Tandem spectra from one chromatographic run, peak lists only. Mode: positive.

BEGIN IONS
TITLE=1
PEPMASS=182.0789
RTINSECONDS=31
182.077 100
165.051 98
136.074 93
141.957 22
159.966 17
123.042 15
97.967 13
119.050 11
147.039 9
166.053 9
END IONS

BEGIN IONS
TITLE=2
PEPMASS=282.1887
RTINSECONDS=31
132.099 100
86.095 32
133.103 18
227.853 7
235.068 6
87.099 5
235.997 5
156.062 5
199.096 5
242.027 5
END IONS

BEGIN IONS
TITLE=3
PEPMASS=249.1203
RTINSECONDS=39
202.086 100
249.121 47
184.071 28
160.073 27
174.089 22
220.100 21
172.076 17
203.089 13
222.013 12
161.067 10
END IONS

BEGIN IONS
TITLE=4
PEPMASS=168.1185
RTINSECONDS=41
151.095 100
89.057 16
84.958 13
79.047 12
125.060 10
144.958 8
166.112 8
88.955 7
107.067 7
122.022 7
END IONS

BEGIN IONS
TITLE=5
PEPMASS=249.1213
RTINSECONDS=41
249.123 100
202.087 47
220.094 35
160.074 24
219.109 23
203.082 18
232.099 15
157.014 13
186.089 12
137.040 8
END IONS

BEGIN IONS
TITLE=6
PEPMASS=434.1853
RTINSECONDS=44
434.183 100
168.065 11
392.180 11
256.060 11
145.154 11
169.093 11
243.015 10
293.136 10
346.066 10
360.247 10
END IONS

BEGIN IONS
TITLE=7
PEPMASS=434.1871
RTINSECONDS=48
434.188 100
222.168 12
416.182 12
267.180 11
389.816 10
432.229 9
417.966 9
165.061 9
413.960 9
259.049 8
END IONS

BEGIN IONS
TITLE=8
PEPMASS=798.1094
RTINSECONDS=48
160.072 100
177.102 49
622.019 17
634.240 11
441.072 10
673.025 10
687.521 10
596.065 9
408.012 9
183.094 9
END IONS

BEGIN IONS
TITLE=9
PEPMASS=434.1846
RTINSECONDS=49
434.188 100
201.069 17
252.083 15
180.065 13
217.038 12
272.136 10
336.914 9
373.139 9
270.026 8
155.117 7
END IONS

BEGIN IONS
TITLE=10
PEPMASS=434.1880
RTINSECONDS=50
434.190 100
201.062 6
252.082 6
140.119 6
112.041 5
169.093 5
274.129 5
250.009 5
343.264 5
127.084 5
END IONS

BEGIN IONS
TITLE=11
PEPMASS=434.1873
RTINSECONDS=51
434.191 100
392.170 9
201.069 9
416.181 8
289.164 7
323.156 6
169.098 5
406.188 5
141.003 5
166.108 5
END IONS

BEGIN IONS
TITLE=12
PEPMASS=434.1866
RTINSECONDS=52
434.188 100
169.095 15
235.056 10
240.162 8
392.178 7
159.058 6
201.066 6
144.115 6
420.162 5
123.109 5
END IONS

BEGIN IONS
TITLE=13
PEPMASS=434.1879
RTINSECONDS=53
434.186 100
169.094 22
240.172 9
323.155 9
416.183 8
322.172 7
171.039 7
201.062 7
222.159 6
222.932 5
END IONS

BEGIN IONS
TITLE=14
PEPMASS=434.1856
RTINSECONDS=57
434.184 100
183.114 12
323.156 8
341.257 8
146.161 7
235.054 7
257.189 7
169.088 6
292.985 6
380.797 6
END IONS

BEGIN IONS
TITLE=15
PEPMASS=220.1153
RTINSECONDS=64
220.114 100
90.050 12
202.112 10
184.096 7
87.078 6
202.076 6
203.125 6
181.015 4
203.103 4
148.060 4
END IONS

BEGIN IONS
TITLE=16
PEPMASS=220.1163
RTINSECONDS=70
220.116 100
184.094 16
124.077 14
202.108 9
203.103 9
95.046 8
148.058 8
174.110 8
217.162 8
90.050 7
END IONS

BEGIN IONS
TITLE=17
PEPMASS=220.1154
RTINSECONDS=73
220.115 100
202.102 34
90.052 15
124.077 12
113.052 11
184.102 11
116.029 10
119.083 7
156.108 6
160.100 6
END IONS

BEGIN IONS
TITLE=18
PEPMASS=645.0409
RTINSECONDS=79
217.105 100
183.040 91
491.772 91
496.102 91
525.891 82
275.862 76
289.998 76
428.070 76
556.017 76
242.096 73
END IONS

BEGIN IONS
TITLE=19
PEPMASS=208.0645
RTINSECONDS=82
162.053 100
190.049 36
208.062 18
130.050 9
173.066 9
185.011 9
149.058 8
152.015 7
204.967 7
136.083 6
END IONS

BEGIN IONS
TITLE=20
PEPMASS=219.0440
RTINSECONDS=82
217.099 100
161.057 23
148.053 18
178.051 15
175.144 13
203.072 11
END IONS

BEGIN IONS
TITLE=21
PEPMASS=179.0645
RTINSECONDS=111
119.047 100
136.925 44
169.952 35
179.063 32
162.108 29
174.953 26
END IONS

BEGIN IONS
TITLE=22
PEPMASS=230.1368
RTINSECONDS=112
230.137 100
184.133 28
114.068 15
166.119 15
116.068 11
132.097 10
220.958 7
173.990 5
101.063 5
135.080 5
END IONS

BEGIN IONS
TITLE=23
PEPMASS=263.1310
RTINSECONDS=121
261.128 100
263.135 36
165.991 9
203.084 9
132.103 7
202.142 6
131.085 6
220.101 5
95.076 5
178.032 5
END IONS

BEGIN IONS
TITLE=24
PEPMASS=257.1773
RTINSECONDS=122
239.147 100
133.084 29
89.058 28
240.150 9
195.122 4
177.111 4
END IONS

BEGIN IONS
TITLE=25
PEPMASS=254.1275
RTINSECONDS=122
239.147 100
89.058 40
133.082 34
121.081 7
207.119 7
235.114 6
134.088 5
103.038 5
177.111 5
132.068 4
END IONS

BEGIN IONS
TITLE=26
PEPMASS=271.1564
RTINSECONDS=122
253.125 100
103.036 41
207.123 26
235.112 24
89.057 15
147.064 13
177.112 12
163.099 12
131.069 12
134.087 11
END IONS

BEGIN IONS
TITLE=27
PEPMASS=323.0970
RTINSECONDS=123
277.094 100
207.054 32
233.070 18
321.150 18
295.104 15
278.099 13
241.069 12
313.074 11
189.043 10
323.093 10
END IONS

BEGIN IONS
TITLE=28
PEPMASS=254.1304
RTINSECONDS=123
239.145 100
89.058 26
133.085 25
131.069 12
103.038 11
177.108 11
207.118 6
235.117 6
134.084 4
104.044 3
END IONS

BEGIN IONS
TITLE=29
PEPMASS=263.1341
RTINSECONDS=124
261.129 100
263.135 37
258.924 4
86.094 4
107.049 3
190.037 3
146.960 3
193.116 3
190.058 3
104.029 3
END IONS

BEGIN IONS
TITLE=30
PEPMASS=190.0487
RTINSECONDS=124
190.048 100
144.045 25
162.055 11
145.044 10
155.102 8
116.045 6
167.972 6
170.918 6
139.983 5
END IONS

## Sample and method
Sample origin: Homo sapiens
Acquired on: maXis impact HD
Preparation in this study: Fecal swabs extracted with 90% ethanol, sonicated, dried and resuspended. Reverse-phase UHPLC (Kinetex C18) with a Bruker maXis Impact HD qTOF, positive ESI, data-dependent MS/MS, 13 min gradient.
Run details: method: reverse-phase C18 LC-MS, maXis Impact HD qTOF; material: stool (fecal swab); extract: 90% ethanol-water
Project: American Gut Phase 1 - Metabolomics
Repository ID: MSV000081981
